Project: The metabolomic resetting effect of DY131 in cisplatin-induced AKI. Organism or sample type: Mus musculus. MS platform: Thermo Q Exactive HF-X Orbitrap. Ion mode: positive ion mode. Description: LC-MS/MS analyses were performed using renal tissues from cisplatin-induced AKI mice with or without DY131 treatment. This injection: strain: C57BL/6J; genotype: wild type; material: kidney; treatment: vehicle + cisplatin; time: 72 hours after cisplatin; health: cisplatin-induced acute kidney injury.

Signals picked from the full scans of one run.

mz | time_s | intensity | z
209.2 | 559 | 7.6e4 | -
266.1 | 559 | 2.2e4 | -
292.2 | 559 | 1.7e4 | -
340.0 | 559 | 1.4e4 | -
263.0 | 559 | 1.0e4 | -
282.2 | 559 | 9.5e3 | -
310.2 | 560 | 7.6e4 | 1
325.2 | 560 | 2.9e4 | -
103.1 | 560 | 1.8e4 | -
80.0 | 561 | 3.2e4 | -
198.1 | 561 | 1.8e4 | -
253.2 | 561 | 1.2e4 | -
237.2 | 562 | 7.4e4 | -
213.6 | 562 | 2.6e4 | -
278.1 | 562 | 2.1e4 | -
250.2 | 562 | 1.0e4 | -
255.1 | 562 | 6.8e3 | -
210.2 | 563 | 2.0e4 | -
399.1 | 563 | 1.0e4 | -
195.1 | 564 | 2.4e4 | -
261.1 | 564 | 1.5e4 | -
508.0 | 565 | 8.5e3 | -
76.1 | 565 | 7.8e3 | -
610.2 | 565 | 7.2e3 | -
256.3 | 567 | 2.5e4 | -
433.3 | 567 | 1.0e4 | -
276.0 | 567 | 7.1e3 | -
337.1 | 568 | 6.0e4 | -
209.2 | 569 | 8.0e4 | -
237.2 | 569 | 7.0e4 | -
325.2 | 569 | 2.7e4 | -
210.2 | 569 | 2.1e4 | -
282.2 | 569 | 1.2e4 | -
235.2 | 569 | 9.7e3 | -
303.1 | 569 | 6.4e3 | -
457.2 | 570 | 9.0e3 | -
501.2 | 570 | 7.8e3 | -
236.1 | 571 | 7.6e4 | -
239.1 | 571 | 7.0e4 | 1
294.2 | 571 | 2.0e4 | -
197.1 | 572 | 1.4e4 | -
206.2 | 573 | 3.9e5 | -
206.7 | 573 | 7.7e4 | -
308.2 | 573 | 3.1e4 | -
202.1 | 573 | 2.4e4 | -
360.1 | 573 | 1.2e4 | -
264.2 | 573 | 1.1e4 | -
81.0 | 573 | 8.9e3 | -
276.1 | 574 | 9.0e3 | -
236.1 | 576 | 7.1e4 | -
195.1 | 576 | 2.7e4 | -
300.9 | 576 | 1.7e4 | -
325.2 | 578 | 3.0e4 | -
237.2 | 579 | 7.7e4 | -
74.1 | 579 | 5.3e4 | 1
537.2 | 579 | 8.7e3 | -
215.1 | 579 | 6.8e3 | -
149.1 | 580 | 3.8e4 | -
256.3 | 580 | 3.4e4 | -
210.2 | 580 | 2.2e4 | -
82.0 | 580 | 1.1e4 | -
242.2 | 581 | 2.7e4 | -
297.1 | 581 | 8.2e3 | -
187.1 | 582 | 3.6e4 | -
177.1 | 582 | 3.1e4 | -
72.1 | 582 | 1.5e4 | -
279.1 | 582 | 1.4e4 | -
346.1 | 583 | 1.5e4 | -
432.2 | 583 | 1.3e4 | -
446.1 | 583 | 7.4e3 | -
457.2 | 583 | 7.2e3 | -
304.1 | 583 | 7.0e3 | -
80.0 | 584 | 3.4e4 | -
326.2 | 584 | 3.2e4 | -
257.1 | 585 | 2.7e4 | -
252.7 | 585 | 1.1e4 | -
402.1 | 585 | 9.2e3 | -
325.2 | 586 | 3.3e4 | -
151.1 | 586 | 2.7e4 | -
375.1 | 586 | 1.9e4 | -
251.1 | 586 | 9.1e3 | -
209.1 | 587 | 8.3e4 | -
430.2 | 587 | 2.5e4 | -
235.1 | 587 | 8.7e3 | -
103.1 | 588 | 1.7e4 | -
297.2 | 589 | 6.0e3 | -
324.2 | 590 | 9.3e3 | -
195.1 | 591 | 2.4e4 | -
351.2 | 591 | 2.4e4 | -
327.2 | 591 | 8.9e3 | -
159.1 | 592 | 4.9e4 | -
292.2 | 592 | 1.8e4 | -
282.2 | 592 | 1.1e4 | -
225.2 | 593 | 8.5e4 | -
359.1 | 593 | 6.7e4 | -
85.1 | 593 | 2.6e4 | -
311.2 | 593 | 1.9e4 | -
433.3 | 593 | 6.8e3 | -
328.2 | 594 | 7.5e4 | 1
256.3 | 594 | 4.3e4 | -
